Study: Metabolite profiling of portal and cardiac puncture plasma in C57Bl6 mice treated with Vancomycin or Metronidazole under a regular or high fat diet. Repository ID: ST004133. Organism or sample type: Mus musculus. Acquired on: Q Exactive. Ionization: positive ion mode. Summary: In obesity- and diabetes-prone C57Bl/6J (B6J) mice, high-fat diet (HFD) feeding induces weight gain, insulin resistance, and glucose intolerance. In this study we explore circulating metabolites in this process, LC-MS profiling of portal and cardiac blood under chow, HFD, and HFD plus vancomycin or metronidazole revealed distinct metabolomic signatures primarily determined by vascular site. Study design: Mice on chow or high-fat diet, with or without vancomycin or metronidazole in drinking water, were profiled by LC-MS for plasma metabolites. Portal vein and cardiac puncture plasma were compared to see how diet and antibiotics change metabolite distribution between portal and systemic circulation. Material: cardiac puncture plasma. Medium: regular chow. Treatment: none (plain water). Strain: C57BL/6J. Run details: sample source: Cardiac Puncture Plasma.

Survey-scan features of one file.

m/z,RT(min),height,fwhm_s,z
84.044,4.99,2.0e5,5,-
154.049,4.99,2.1e6,5,1
344.080,4.99,6.9e5,4,-
651.529,4.99,6.3e5,2,1
342.137,4.99,4.3e5,2,-
136.038,5.00,1.2e6,4,-
626.517,5.00,6.1e5,3,-
138.042,5.00,2.1e5,1,-
205.051,5.00,1.7e5,3,-
640.546,5.00,1.7e5,4,-
325.110,5.00,1.6e5,2,-
616.171,5.01,1.6e5,1,-
625.514,5.01,1.2e6,4,-
653.544,5.01,2.0e5,2,-
119.015,5.01,1.8e5,7,-
623.498,5.02,3.7e5,3,-
391.281,5.02,2.1e5,1,-
227.149,5.03,3.8e5,4,-
613.514,5.03,2.3e5,2,-
624.500,5.03,1.9e5,2,-
163.041,5.04,1.9e5,3,-
117.054,5.05,2.3e6,6,1
71.049,5.05,1.0e6,6,-
597.483,5.05,2.6e5,2,1
182.055,5.05,2.4e5,6,-
130.049,5.05,2.0e5,2,-
79.019,5.05,2.4e6,5,-
244.153,5.05,3.7e5,7,-
219.075,5.05,1.8e5,6,-
630.547,5.05,5.1e5,4,-
99.043,5.05,4.6e5,7,-
522.371,5.05,2.1e5,2,2
203.034,5.05,2.0e5,3,-
139.036,5.05,1.7e5,3,-
551.392,5.07,2.2e5,3,2
601.515,5.08,9.9e5,3,1
631.946,5.08,1.7e5,5,-
603.531,5.08,2.3e6,3,1
136.061,5.08,1.4e6,6,1
226.109,5.08,1.4e6,4,1
269.099,5.08,5.8e5,6,-
466.172,5.08,2.7e5,2,-
474.324,5.08,2.1e5,4,-
183.048,5.08,1.7e5,5,-
152.056,5.09,3.7e5,5,-
262.163,5.09,2.6e5,6,-
168.122,5.09,2.1e5,14,-
89.059,5.09,1.7e5,2,-
219.971,5.09,1.7e5,2,-
301.137,5.09,2.3e5,5,-
631.444,5.09,2.1e5,5,-
270.107,5.09,3.5e5,6,-
140.999,5.10,4.1e5,9,-
202.052,5.10,2.5e5,5,-
575.499,5.10,2.3e6,3,1
172.096,5.11,5.4e5,9,-
577.514,5.11,3.6e5,4,1
196.125,5.11,2.0e5,11,-
240.151,5.11,1.8e5,19,-
234.086,5.11,1.8e5,5,-
190.106,5.11,3.9e5,8,-
602.926,5.11,2.1e5,5,2
456.150,5.12,2.4e5,2,-
493.350,5.12,1.7e5,4,2
602.425,5.13,3.2e5,5,1
573.404,5.13,2.6e5,7,1
416.282,5.13,2.4e5,5,-
246.095,5.13,1.8e5,7,-
226.127,5.14,3.0e5,6,-
682.477,5.14,2.2e5,7,2
256.067,5.14,4.0e5,3,-
74.096,5.15,1.8e6,4,-
83.060,5.15,9.5e5,34,-
256.174,5.15,5.8e5,25,1
260.073,5.15,5.2e5,11,1
391.098,5.15,5.0e5,5,1
263.072,5.15,5.0e5,11,1
307.024,5.15,3.2e5,5,-
219.025,5.15,2.4e5,4,-
328.230,5.16,3.4e5,6,-
239.147,5.17,1.5e6,24,-
85.039,5.17,2.5e5,23,-
298.112,5.17,1.2e6,5,1
300.199,5.18,2.4e6,7,1
80.020,5.18,1.5e6,4,-
166.071,5.18,4.3e5,5,-
240.179,5.18,3.8e5,64,-
320.094,5.18,3.0e5,5,-
159.030,5.18,2.4e5,7,-
283.173,5.19,1.2e6,7,-
216.084,5.19,7.5e5,75,-
305.155,5.19,1.9e5,7,-
358.241,5.19,1.8e5,6,-
212.148,5.19,1.7e5,19,-
74.096,5.19,1.9e6,2,-
284.204,5.20,3.3e5,20,-
544.384,5.20,1.9e5,5,-
653.959,5.20,1.9e5,8,2
74.096,5.22,1.8e6,2,-
273.046,5.23,8.9e5,8,-
505.386,5.24,1.8e5,4,2
280.148,5.24,2.3e6,7,1
103.050,5.24,5.9e5,8,-
235.091,5.24,4.9e5,7,-
624.437,5.24,2.8e5,8,-
167.072,5.24,2.2e5,2,-
653.458,5.24,2.4e5,8,-
178.089,5.25,5.0e5,4,1
258.076,5.26,7.4e5,8,-
264.132,5.26,3.3e5,13,-
114.091,5.26,3.2e5,13,-
130.158,5.26,9.9e5,27,-
137.045,5.26,6.0e5,6,1
238.092,5.26,3.1e5,5,-
167.073,5.27,3.4e5,4,-
624.938,5.28,1.9e5,7,-
595.417,5.29,2.5e5,7,2
257.111,5.29,2.7e5,5,1
159.030,5.30,1.6e5,13,-
217.103,5.30,1.9e5,20,-
196.153,5.31,3.1e5,22,-
550.625,5.32,9.5e5,4,-
342.137,5.32,2.8e5,1,-
704.490,5.33,1.6e5,7,2
551.629,5.33,3.8e5,4,1
240.158,5.33,2.6e5,7,-
566.396,5.33,2.0e5,7,2
296.043,5.33,1.9e5,21,-
522.594,5.33,2.3e5,4,-
233.061,5.34,5.8e5,7,1
277.087,5.34,5.0e5,7,1
173.077,5.34,2.5e5,18,-
140.999,5.35,4.1e5,27,-
675.470,5.36,1.8e5,7,-
222.078,5.37,2.3e5,8,-
244.060,5.38,3.0e5,7,-
130.049,5.38,2.8e5,8,-
80.020,5.38,7.6e5,10,-
527.400,5.38,2.3e5,4,2
220.062,5.39,5.8e5,7,-
190.049,5.39,3.4e5,3,1
267.135,5.39,2.9e5,6,1
211.042,5.39,2.3e5,12,-
646.450,5.39,2.3e5,8,2
182.128,5.39,1.7e5,3,-
158.026,5.40,1.2e6,75,-
340.100,5.42,4.8e5,7,1
203.034,5.42,2.9e5,4,-
201.983,5.43,1.1e6,6,1
708.141,5.45,1.0e6,4,-
183.112,5.45,3.7e5,5,-
617.429,5.45,2.2e5,7,2
697.483,5.45,1.6e5,6,-
205.067,5.46,1.3e6,10,1
248.062,5.46,6.0e5,3,1
465.166,5.46,2.7e5,3,-
226.109,5.46,2.6e5,5,1
260.051,5.46,1.9e5,5,-
181.052,5.46,6.9e5,5,-
155.053,5.46,6.7e5,3,1
709.144,5.46,3.9e5,4,1
141.003,5.47,3.5e5,6,-
451.154,5.47,1.9e5,3,1
226.081,5.48,1.5e6,4,1
204.085,5.48,1.1e6,13,-
222.096,5.48,9.5e5,13,1
312.128,5.48,3.2e5,3,-
112.050,5.48,3.0e5,4,-
140.106,5.48,2.8e5,12,1
138.054,5.48,1.6e5,13,-
130.158,5.48,8.2e5,4,-
798.533,5.48,1.7e5,2,1
774.536,5.49,1.5e6,3,1
151.096,5.49,8.0e5,72,-
86.282,5.49,1.6e5,3,-
135.101,5.50,2.7e5,63,-
772.520,5.50,2.0e5,3,1
125.070,5.51,5.3e5,5,1
762.536,5.51,2.8e5,3,1
214.080,5.51,1.7e5,5,-
752.551,5.51,1.6e6,3,1
83.168,5.52,1.9e5,2,-
668.463,5.52,1.8e5,8,1
367.235,5.52,1.7e5,5,1
549.914,5.52,1.6e5,4,-
790.531,5.53,2.1e6,3,1
788.514,5.53,1.7e5,3,1
724.521,5.54,1.4e6,3,1
549.413,5.54,2.7e5,3,1
159.112,5.54,2.2e5,5,-
344.225,5.54,2.0e6,6,1
80.020,5.54,4.5e5,23,-
327.199,5.54,2.5e5,6,-
722.506,5.55,3.6e5,3,1
172.955,5.55,2.8e5,4,-
387.355,5.55,2.1e5,4,-
360.336,5.56,1.1e6,4,1
782.598,5.56,5.8e5,5,-
428.246,5.56,2.4e5,10,1
795.563,5.56,1.6e5,4,-
136.061,5.56,6.3e5,5,1
110.019,5.56,5.5e5,3,-
81.017,5.57,2.5e6,3,-
385.086,5.57,1.3e6,4,1
130.158,5.57,7.9e5,3,-
388.391,5.57,5.2e5,3,1
783.601,5.57,2.8e5,5,-
754.567,5.57,9.8e5,3,1
267.153,5.57,5.2e5,6,1
84.945,5.57,3.8e5,3,-
781.585,5.57,3.4e5,5,-
84.943,5.57,2.8e5,3,-
786.497,5.57,1.7e5,4,1
224.010,5.57,1.7e5,2,-
85.056,5.57,1.6e5,3,-
341.096,5.58,3.1e5,4,1
98.511,5.58,2.9e5,4,-
141.958,5.58,1.3e6,5,-
159.968,5.58,3.9e5,3,-
762.499,5.58,3.2e5,4,1
750.536,5.59,2.6e6,3,1
728.552,5.59,6.3e5,5,1
186.075,5.59,3.1e5,13,-
342.370,5.60,2.3e5,3,-
394.321,5.60,1.7e5,4,-
738.500,5.60,7.1e5,3,1
726.536,5.60,6.7e5,3,1
83.060,5.60,6.2e5,12,-
332.307,5.60,3.1e5,6,1
771.565,5.60,2.7e5,3,1
81.017,5.61,2.4e6,3,-
700.521,5.61,7.8e5,3,1
756.580,5.61,2.2e5,6,1
745.492,5.62,3.0e5,3,1
164.073,5.62,2.5e5,4,-
307.163,5.62,1.8e5,3,1
276.068,5.63,6.6e5,4,1
185.127,5.64,6.4e5,4,1
82.726,5.64,2.2e5,3,-
100.075,5.64,2.1e5,70,-
393.308,5.64,1.7e5,3,-
180.989,5.64,1.7e5,14,-
215.092,5.64,1.8e6,76,1
173.091,5.64,1.1e6,5,1
366.289,5.64,6.3e5,4,1
758.597,5.64,5.7e5,3,1
155.081,5.64,2.8e5,5,-
581.329,5.64,2.0e5,3,-
730.531,5.65,2.1e5,3,-
348.323,5.65,2.3e5,6,1
730.568,5.66,1.4e6,3,1
760.611,5.66,1.9e5,4,-
182.984,5.67,2.6e6,12,-
714.501,5.67,3.9e5,3,1
184.985,5.67,2.6e5,24,-
79.611,5.67,2.0e5,3,-
224.010,5.67,1.7e5,7,-
141.958,5.67,1.0e6,5,-
571.425,5.67,2.7e5,3,2
270.313,5.68,5.7e5,4,1
141.000,5.68,3.9e5,36,1
428.186,5.68,3.2e5,5,1
254.158,5.68,3.1e5,12,1
677.241,5.68,3.1e5,5,1
98.511,5.68,2.1e5,7,-
231.082,5.68,1.7e5,12,-
208.117,5.68,1.6e5,2,-
226.142,5.68,6.6e5,6,1
702.537,5.68,5.2e5,3,1
110.019,5.68,5.1e5,6,-
159.968,5.68,3.9e5,13,-
172.955,5.68,3.6e5,7,-
704.552,5.68,2.9e5,3,1
665.484,5.69,1.8e5,3,1
619.441,5.69,1.9e5,3,1
74.096,5.71,2.5e6,10,-
340.355,5.72,1.7e6,5,1
130.158,5.72,1.1e6,1,-
496.216,5.72,2.3e5,9,-
262.178,5.72,3.4e5,7,1
374.339,5.73,4.3e5,5,-
167.073,5.73,2.7e5,5,-
468.438,5.73,5.2e5,3,1
361.271,5.73,3.7e5,3,1
335.092,5.73,2.8e5,5,-
122.096,5.74,3.8e5,63,-
223.987,5.74,2.5e5,67,-
141.958,5.75,7.7e5,5,-
157.060,5.75,5.2e5,4,1
132.076,5.75,2.4e5,2,-
173.091,5.76,8.3e5,1,-
256.298,5.76,2.1e5,5,1
198.184,5.77,4.7e5,72,-
299.159,5.77,1.9e5,3,-
314.339,5.78,1.7e5,5,1
440.407,5.79,9.4e5,3,1
112.050,5.79,5.4e5,5,1
346.308,5.80,2.0e6,4,1
516.191,5.80,7.7e5,4,1
258.107,5.80,4.7e5,5,-
312.324,5.80,3.9e5,7,1
286.308,5.80,2.2e5,3,1
173.091,5.80,1.7e6,2,1
155.081,5.80,4.0e5,4,-
342.370,5.81,8.9e5,5,1
80.024,5.81,8.9e5,5,-
593.438,5.81,2.8e5,4,2
228.267,5.81,2.0e6,4,1
139.049,5.81,4.7e5,1,-
214.252,5.81,2.0e5,6,-
340.391,5.82,5.9e5,3,1
259.200,5.82,2.1e5,5,1
126.054,5.82,1.9e5,57,-
166.071,5.82,1.4e6,1,-
195.073,5.82,1.6e5,5,-
388.251,5.83,1.4e6,5,1
136.042,5.83,2.5e5,4,-
372.240,5.84,2.4e5,3,1
166.071,5.84,2.3e6,3,1
188.053,5.84,2.5e5,3,-
358.225,5.84,2.4e5,3,1
258.277,5.86,7.9e5,3,1
473.276,5.86,1.7e5,7,-
139.049,5.86,1.6e6,4,1
272.256,5.86,1.8e5,4,1
242.283,5.87,3.4e5,4,1
244.077,5.88,7.7e5,5,1
312.360,5.88,6.6e5,3,1
203.052,5.88,6.5e5,6,1
472.272,5.88,6.2e5,7,-
186.221,5.88,6.0e5,4,1
318.277,5.88,4.0e5,5,-
300.287,5.88,2.7e5,4,1
328.318,5.88,2.2e5,3,1
200.236,5.89,1.4e6,4,1
169.075,5.89,2.1e5,4,-
211.043,5.89,2.0e5,7,-
314.339,5.89,1.9e5,6,1
245.184,5.91,9.3e5,6,1
226.142,5.91,9.1e5,6,-
348.323,5.91,6.8e5,5,1
430.386,5.91,4.7e5,3,-
246.093,5.92,2.5e5,3,1
570.116,5.93,1.4e6,3,1
323.194,5.93,2.8e5,3,1
364.119,5.93,1.8e5,2,-
284.329,5.93,6.3e5,3,1
230.246,5.94,1.5e6,3,1
216.031,5.94,7.4e5,5,1
615.450,5.95,2.6e5,3,2
459.200,5.95,2.7e5,3,1
331.037,5.95,2.3e5,4,-
231.169,5.96,1.4e6,5,1
402.355,5.96,4.0e5,3,1
80.024,5.96,6.8e5,3,-
83.060,5.96,5.3e5,4,-
156.032,5.98,2.8e5,5,-
153.057,5.98,2.8e5,4,-
172.205,5.98,2.4e5,3,1
314.303,5.98,2.7e5,3,1
218.047,5.99,7.3e5,4,-
339.204,5.99,5.0e5,3,-
131.162,5.99,4.1e5,13,-
626.153,5.99,4.0e5,4,1
131.162,6.01,9.0e5,1,-
509.157,6.01,8.2e5,4,1
80.024,6.01,5.8e5,1,-
320.292,6.01,1.9e5,5,1
87.055,6.01,2.5e5,27,-
130.153,6.01,1.7e5,1,-
217.153,6.02,2.6e6,6,1
245.094,6.02,6.4e5,5,-
282.046,6.02,3.0e5,3,-
83.060,6.02,5.0e5,11,-
130.060,6.02,4.9e5,5,-
163.132,6.03,6.5e5,71,-
630.165,6.03,3.4e5,2,1
465.811,6.03,3.4e5,3,-
186.221,6.03,5.1e5,3,-
182.189,6.03,3.5e5,3,1
467.809,6.04,3.9e5,3,1
96.769,6.04,1.7e5,3,-
353.220,6.04,1.7e6,3,1
202.215,6.05,6.5e5,3,1
773.154,6.05,3.2e5,2,1
139.122,6.05,2.1e5,20,-
409.063,6.05,8.4e5,3,1
131.155,6.05,4.3e5,4,-
391.071,6.05,1.8e5,3,-
425.037,6.06,3.9e5,3,1
306.240,6.06,1.8e5,4,1
302.212,6.07,1.2e6,3,1
637.463,6.07,2.4e5,3,1
295.285,6.07,1.9e5,2,1
231.115,6.08,6.8e5,62,-
637.965,6.08,2.0e5,3,-
131.164,6.08,1.7e5,1,-
183.091,6.08,1.7e5,4,1
250.078,6.09,1.3e6,6,-
140.070,6.09,2.8e5,3,-
